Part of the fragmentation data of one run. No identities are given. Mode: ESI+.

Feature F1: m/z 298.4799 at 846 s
m/z,Relative intensity %
269.2098,100
252.9592,55
254.3033,53
250.9919,48
190.9284,46
109.0840,38
173.1335,36
261.2126,34
279.1471,32
107.1331,30
279.9172,28
165.0833,21
115.1156,20
225.1151,19
268.8029,19
260.9284,18

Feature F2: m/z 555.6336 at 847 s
m/z,Relative intensity %
311.2202,100
371.2342,91
539.2125,89
332.2457,84
395.2283,70
537.4521,68
298.3304,59
536.4062,54
270.2723,53
477.4370,52
537.2023,52
536.2075,45
521.2729,45
283.2510,45
478.2973,44
350.3552,40
538.4988,39
520.6368,39
327.1189,38
538.2866,38
370.2309,35
538.9171,33
497.2782,33
515.3169,31
439.3532,30
273.0555,30
244.1471,29
513.0544,24
263.2553,24
498.2589,22
471.9904,22
507.4822,22
551.3756,22
509.1290,21
328.0984,21
291.9874,20

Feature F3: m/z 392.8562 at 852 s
m/z,Relative intensity %
149.0215,100
279.0462,36
167.0389,29
281.1670,14
260.7724,10
150.0791,9
279.9543,8
375.2188,8
112.8662,6
113.1246,5
261.0496,5
260.0913,5
168.0539,4
376.2793,4
169.8658,3
268.0138,3
289.1970,2
267.2237,2
278.1844,2
267.0563,2

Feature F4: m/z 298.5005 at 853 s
m/z,Relative intensity %
212.1595,100
279.1201,83
160.1468,73
279.9005,54
253.1782,50
264.1155,46
291.3450,38
268.3342,35
186.8548,32
255.2094,31
254.2392,30
201.0219,29
265.0531,28
294.9329,27
163.1158,26
143.1151,25
180.1136,25
270.3027,25
203.1468,25
227.2095,25
251.1779,24
278.1779,23

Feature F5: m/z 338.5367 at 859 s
m/z,Relative intensity %
321.2825,100
303.3070,85
322.2976,26
304.3344,24
177.1214,12
191.1510,9
268.2443,9
254.2391,8
135.1385,8
212.1913,8
125.1182,7
198.1789,6
219.2043,6
123.1525,6
109.1159,6
128.0911,6
149.0911,6
207.2060,5
240.2027,5
156.1404,5
282.1830,5
111.1229,4
226.2848,4
139.1457,4
151.0852,4
241.2547,4
137.1505,3
195.1558,3
153.1639,3
223.2668,3
239.0697,3
164.1125,3
167.0885,2
265.2397,2
233.2100,2
150.1492,2

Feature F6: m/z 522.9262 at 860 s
m/z,Relative intensity %
298.3502,100
270.3268,79
299.2961,19
296.3305,5
268.3192,3
300.3458,2

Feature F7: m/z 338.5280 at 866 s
m/z,Relative intensity %
303.3074,100
321.2986,100
304.3423,24
135.0983,14
322.2035,11
205.1581,11
149.0850,11
163.0846,10
152.8882,10
233.1966,10
137.1496,9
240.1858,9
121.1382,7
177.0610,7
156.0915,7
109.1215,6
320.2014,6
151.1502,6
167.1979,6
318.9601,6
254.2523,6
123.1045,5
247.2976,5
114.1070,5
184.1572,5
279.1644,5
142.1147,5
223.1738,5
221.1412,5
207.1740,4
138.9283,4
193.1264,4
171.1156,3
291.0867,3
239.0436,3
139.0764,3

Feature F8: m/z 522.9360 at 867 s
m/z,Relative intensity %
298.3587,100
271.3179,16
296.2962,7
407.3239,6
505.2802,6
255.1254,6
296.9770,6
500.8656,5
385.2094,5
521.2168,5
373.9605,5
272.2751,5
465.5518,5
478.3290,4
504.4176,4
297.2535,4
419.4376,4
463.1249,4
268.2922,4
506.3349,4
479.2705,4
367.1157,4
507.1395,3
421.2938,3
360.1784,3
463.2962,3
467.3463,3
477.3529,3
327.1660,3
506.6082,3
350.1159,3
365.0710,3
503.8103,3
453.4060,3
445.0258,3
465.3172,2

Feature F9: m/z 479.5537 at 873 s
m/z,Relative intensity %
197.0523,100
198.0359,15
458.8618,14
433.3647,7
435.2743,7
345.3968,7
434.3015,6
437.2457,5
352.3969,5
333.2222,5
443.0853,5
463.3078,5
365.9129,5
321.0595,4
311.1156,4
433.9933,4
409.8031,3
367.3011,3
462.4153,3
420.2409,3
374.8661,3
199.0211,3
307.1344,3
323.0908,3
381.2092,3
460.5113,3
423.0218,3
246.0844,3
477.4908,3
280.2720,3
277.0218,3
421.3967,3
283.1472,3
239.2722,2
270.0578,2
431.6793,2

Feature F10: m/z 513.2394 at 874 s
m/z,Relative intensity %
511.2173,100
495.3217,72
494.3038,39
327.1813,39
283.1834,37
496.3440,22
455.3248,21
255.1037,19
422.4820,18
479.2646,17
466.3529,15
233.1245,14
457.3159,14
405.2127,14
467.2106,13
284.0938,13
493.1759,12
339.1451,11
177.0938,11
493.5052,11
256.2344,10
228.2722,10
321.2993,9
481.3995,9
469.3853,9
493.9423,8
446.2049,8
494.8733,8
331.1160,8
453.2899,8
477.3089,8
427.2472,8
451.3748,8
285.1317,8
400.1780,8
343.1656,8

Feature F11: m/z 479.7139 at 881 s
m/z,Relative intensity %
197.1266,100
239.0435,35
198.1084,21
463.2462,21
432.8033,17
349.0605,17
337.1597,17
335.1781,17
216.0844,17
460.3524,16
435.0571,14
458.3152,14
420.9704,13
409.7406,12
240.1167,12
464.1469,12
461.3584,11
151.0843,11
404.2150,11
419.2754,11
147.0972,10
422.1162,10
462.3231,9
324.2718,9
452.3144,9
450.3032,9
353.2282,9
462.6579,9
458.8063,9
366.9904,9
310.2720,8
446.3344,8
471.7410,8
329.1784,8
359.3969,8
417.3971,8

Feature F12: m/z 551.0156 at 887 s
m/z,Relative intensity %
298.3564,100
535.3567,99
283.1112,8
393.1347,6
491.2956,5
461.3597,5
534.7432,4
505.3522,4
341.0121,4
177.1433,4
447.2556,4
533.2252,4
437.3538,4
367.0513,3
425.2397,3
505.0657,3
463.3195,3
489.3160,3
449.2510,2
384.0701,2
237.1533,2
345.2415,2
296.2943,2
462.2682,2
439.1067,2
404.1916,2
532.3740,2
439.3786,2
422.3077,2

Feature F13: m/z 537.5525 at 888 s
m/z,Relative intensity %
255.1264,100
491.3740,20
197.0658,14
256.1096,11
213.0538,10
492.3912,6
341.2825,2
492.0079,2
493.3449,2

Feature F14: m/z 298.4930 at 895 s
m/z,Relative intensity %
279.0866,100
270.2753,94
250.9280,83
280.0116,79
219.9033,72
254.1336,69
225.1158,58
142.1142,55
280.1880,47
278.1785,46
252.8027,42
187.1157,35
226.1469,34
253.2463,33
116.0219,33
253.0616,29
173.0840,27
183.0841,27
200.8968,22
192.0824,22
119.1156,21
288.7387,16
218.0838,11
200.1148,10
268.2091,10

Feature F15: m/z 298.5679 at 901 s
m/z,Relative intensity %
131.1073,100
268.3030,94
159.1784,58
253.0577,55
261.0842,55
252.8659,53
203.1467,52
153.1151,45
205.0843,44
112.0841,39
280.1775,34
219.0841,31
282.9908,28
279.1148,20
199.8953,19
198.9467,5

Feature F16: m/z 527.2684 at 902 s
m/z,Relative intensity %
255.1476,100
327.1757,60
491.3456,55
525.2408,32
509.3684,31
213.0876,17
283.2482,17
510.2690,16
508.4323,16
492.2899,13
197.0883,13
328.1580,12
433.3779,11
483.3085,10
467.5728,10
333.2007,8
256.0914,8
485.1285,6
499.3267,6
221.1547,6
511.4699,6
443.2989,5
469.3052,5
482.2158,5
270.3321,5
415.2389,5
512.2423,5
520.2719,5
493.4537,5
429.0244,5
399.2576,5
298.3057,5
459.4025,4
272.9729,4
484.3746,4
471.3483,4

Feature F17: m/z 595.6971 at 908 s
m/z,Relative intensity %
313.1553,100
255.1180,25
314.1514,19
271.1412,16
256.1498,7
213.0979,3
272.0893,2

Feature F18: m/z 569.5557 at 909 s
m/z,Relative intensity %
313.1510,100
255.1344,35
271.1015,20
314.1553,17
553.3198,9
371.1476,8
535.3408,8
552.2188,7
256.1724,5
532.2830,4
311.2827,3
497.4772,3
395.3047,3
551.4760,3
353.1495,3
212.9987,3
537.3030,3
551.3046,3
315.2399,3
322.9915,2
219.0864,2
523.3265,2
272.1520,2
429.1781,2
329.1160,2
312.0898,2

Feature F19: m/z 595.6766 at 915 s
m/z,Relative intensity %
313.1747,100
255.1494,30
271.1320,24
314.1720,17
213.0970,6
256.1877,4
272.1945,3

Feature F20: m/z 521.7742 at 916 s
m/z,Relative intensity %
461.3489,100
239.0726,51
462.3691,22
463.3774,15
502.3246,8
504.2026,7
298.3333,7
240.0736,7
270.2998,6
503.2092,6
503.5929,5
403.1598,5
512.1805,5
221.0786,4
210.0846,4
512.9072,4
310.1534,4
269.3345,4
171.1522,3
435.1155,3
485.2599,3
460.3344,3
220.0223,3
389.3033,3
302.1387,3
377.3030,3
264.0853,3
476.2354,3
199.9013,3
502.0789,3
505.4511,3
477.3424,2
503.3937,2
507.2093,2
252.1858,2
337.1467,2

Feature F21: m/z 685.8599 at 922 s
m/z,Relative intensity %
640.3085,100
447.9285,74
515.3884,65
672.2141,50
348.9594,44
389.1467,42
431.2413,42
405.1759,40
589.3343,39
639.9636,38
315.2404,38
651.5549,38
543.2405,35
668.4907,35
447.1780,34
491.3969,32
482.7411,30
667.4567,28
683.4322,26
396.0536,22
649.3804,22
427.2406,22
623.3036,21
439.1779,19
683.5873,19
665.6781,17
583.2411,16
265.1154,16
453.4024,15
428.9964,15
643.1781,14
677.8412,14
518.0530,14
619.2092,14
421.3026,13
385.0528,13

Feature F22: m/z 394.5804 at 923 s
m/z,Relative intensity %
134.1110,100
268.1178,74
323.2030,48
322.2645,35
269.1629,20
267.1579,15
135.1390,10
377.1116,9
253.1380,7
324.2706,7
309.1637,7
375.3246,7
282.1587,6
199.0723,6
223.0883,6
335.2069,6
133.1386,6
308.1409,5
183.0519,5
227.0470,5
241.2520,5
173.0255,4
270.1618,4
251.2531,4
266.2094,4
249.0901,3
211.1732,3
331.9907,3
230.1091,3
297.2410,3
365.1496,3
323.9606,3
310.0566,3
305.2097,3
226.1644,3
207.0843,3

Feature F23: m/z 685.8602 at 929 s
m/z,Relative intensity %
683.4453,100
668.4868,48
515.2521,43
643.3031,42
615.4368,36
442.3031,33
640.3377,30
379.2093,27
393.1468,27
389.1469,26
487.2745,24
669.3712,22
649.2092,21
668.2269,21
277.1475,20
459.2732,19
667.4590,19
387.1154,19
195.0217,18
666.6468,18
626.4280,17
682.9593,17
597.2717,17
641.4632,17
468.3344,16
491.1165,16
648.2101,15
528.2720,15
371.1792,14
430.0219,13
429.3969,13
306.1157,12
629.5255,12
650.3031,11
598.2717,11
557.2092,11

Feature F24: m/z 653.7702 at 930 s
m/z,Relative intensity %
371.2047,100
313.1747,34
329.1935,18
372.1782,15
271.1322,9
314.2048,7
272.1167,3
330.1111,3
373.2463,3

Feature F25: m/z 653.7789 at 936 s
m/z,Relative intensity %
371.2304,100
313.1738,35
329.1931,25
372.1952,15
271.1124,8
314.1785,7
330.2345,4
255.0811,3

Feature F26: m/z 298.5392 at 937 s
m/z,Relative intensity %
212.1466,100
252.7405,98
270.1470,82
256.1467,82
252.0844,72
238.9310,58
281.9284,57
279.3034,56
268.1783,40
269.1473,38
267.2718,34
199.9594,33
280.1464,32
239.2785,32
224.2572,26
225.7708,22
112.1136,21
218.1157,21
186.8964,19
179.8945,16
158.1773,15
251.0521,15
213.1984,5
215.0112,3

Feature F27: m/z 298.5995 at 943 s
m/z,Relative intensity %
251.2253,100
282.1894,58
238.0532,54
280.2089,54
254.2097,48
271.2406,41
280.9038,39
200.8656,33
199.9592,31
217.0222,25
183.0532,24
194.1462,21
186.7753,20
265.0530,17
270.3325,15
268.2713,14
186.9297,11
219.1107,9
185.1736,4
253.0734,3

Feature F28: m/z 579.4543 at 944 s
m/z,Relative intensity %
519.3810,100
297.1974,48
520.3936,26
577.3735,22
467.3450,17
461.3387,12
237.1315,12
405.2915,11
575.3397,10
560.4193,9
447.3332,7
298.1602,7
561.3817,6
255.0731,6
559.4031,5
451.1968,5
479.3829,5
533.2230,5
181.0235,5
375.0856,4
462.3300,4
469.2006,4
249.0714,4
489.3652,4
548.4220,4
435.2041,4
319.1680,4
577.1008,4
313.2192,4
537.3177,4
521.3325,4
484.1156,4
477.2957,4
321.0428,4
534.3920,4
463.2022,4

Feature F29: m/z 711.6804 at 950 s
m/z,Relative intensity %
429.2672,100
371.2242,32
387.2210,23
430.2788,21
329.2022,11
372.2050,7
388.2029,5
664.4050,4
608.2845,4
313.1483,3

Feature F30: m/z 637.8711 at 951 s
m/z,Relative intensity %
577.4308,100
355.1937,40
578.3898,26
519.4341,18
297.1422,9
579.3662,9
295.1591,8
520.4069,7
356.2032,7
313.2047,6
237.0655,3
553.3154,3
535.2723,2
535.4899,2

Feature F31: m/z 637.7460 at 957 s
m/z,Relative intensity %
577.3872,100
355.1838,43
578.4052,30
519.3788,21
297.0668,14
295.1758,14
579.3800,11
520.4243,10
356.1826,5
237.1435,5
553.3018,4
313.0775,4
296.2137,4
381.1284,3
311.2299,3
621.4448,2
477.4444,2
363.3308,2
255.0374,2
599.4194,2

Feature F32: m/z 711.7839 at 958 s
m/z,Relative intensity %
429.2509,100
371.2032,32
387.2063,26
430.2247,21
329.1837,14
388.1888,6
372.2010,5
373.1839,3
665.4548,3
389.1450,2
609.3322,2
330.0927,2
431.1844,2

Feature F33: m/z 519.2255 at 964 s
m/z,Relative intensity %
517.3313,100
477.3717,93
237.1019,40
473.2708,28
478.3296,25
500.4014,16
474.3012,13
349.1232,13
503.1661,11
501.3002,10
487.2578,9
475.2471,7
451.2667,7
325.1354,7
463.2762,6
479.3905,6
502.4114,6
417.2708,5
350.1284,5
238.1374,5
459.0542,4
171.1276,4
467.3438,4
321.2239,4
334.3574,4
415.1568,4
405.1848,4
461.3330,4
489.2836,4
408.2391,4
205.1044,3
475.4519,3
437.3880,3
305.1297,3
407.1171,3
278.9928,3

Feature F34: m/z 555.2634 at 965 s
m/z,Relative intensity %
519.3946,100
520.3779,34
461.3518,16
521.3781,6
462.3557,3
237.2161,3
273.1198,3

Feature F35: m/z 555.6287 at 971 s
m/z,Relative intensity %
519.3802,100
520.3995,29
461.3458,15
521.4529,6
462.3936,5
237.1763,5
327.1354,4
539.2024,4
371.1552,3
273.1202,3
463.3446,2

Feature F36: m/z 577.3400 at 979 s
m/z,Relative intensity %
535.3789,100
575.3588,75
295.1570,60
536.3123,23
253.1177,19
296.1478,11
537.3678,9
237.1080,9
393.1581,8
531.4608,6
559.3424,5
517.2313,5
195.1189,4
405.2136,4
558.3265,4
263.2269,4
319.3167,4
341.1788,3
530.4119,3
536.5237,3
447.3640,3
557.5290,3
567.8655,3
326.3309,3
218.1369,3
558.6190,3
254.1836,3
224.0338,3
239.1711,3
378.1841,3
447.1438,2
406.2718,2
532.2687,2
368.2406,2

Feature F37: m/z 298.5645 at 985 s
m/z,Relative intensity %
264.1780,100
269.3031,71
181.9913,56
100.1392,54
252.1786,53
253.1568,51
242.9907,48
256.2714,48
268.3032,46
145.0840,45
251.0842,30
242.2072,25
219.0527,23
239.1144,20
151.1921,17
194.9870,13
214.9549,10
199.9234,8
201.0803,8
254.8280,3

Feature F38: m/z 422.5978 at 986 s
m/z,Relative intensity %
336.2398,100
134.1023,56
337.2815,40
148.1056,20
296.2225,15
338.2847,13
350.2410,11
322.2665,10
274.2546,9
377.2607,9
260.2005,9
195.1059,8
196.0247,6
238.1146,6
194.1137,5
364.3783,5
323.2422,5
252.1381,5
321.1241,4
308.2382,4
135.1230,3
261.1200,3
181.0049,3
297.2604,3
403.2311,3
366.0979,3
176.1580,3
210.0682,3
351.3287,2
162.0677,2
295.3551,2
149.1278,2
365.2624,2
246.2477,2
420.2699,2
324.2904,2

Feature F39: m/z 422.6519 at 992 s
m/z,Relative intensity %
336.2595,100
134.1160,58
337.2339,43
296.1929,15
148.1359,13
350.2135,10
322.2612,8
135.1438,7
323.2396,7
338.2849,6
377.3202,6
170.0632,4
195.1394,4
351.2578,3
252.1613,3
182.0494,3
162.1215,3
180.1148,2
224.1670,2

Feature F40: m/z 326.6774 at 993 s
m/z,Relative intensity %
187.2000,100
158.9243,39
308.2447,33
161.2094,29
267.1197,27
281.1477,25
249.1348,22
183.9586,22
283.3298,21
279.0219,21
158.0528,17
254.0862,16
186.8084,16
285.1157,16
210.0844,16
232.9389,13
310.3552,12
271.0694,12
175.1390,11
309.2105,11
290.2092,11

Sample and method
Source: Fungi
Acquired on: amaZon X
Preparation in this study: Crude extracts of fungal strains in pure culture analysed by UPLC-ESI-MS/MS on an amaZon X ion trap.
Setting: root endosphere isolate
Method: UPLC-ESI-MS/MS, amaZon X
Material: crude extract of pure fungal culture
Project: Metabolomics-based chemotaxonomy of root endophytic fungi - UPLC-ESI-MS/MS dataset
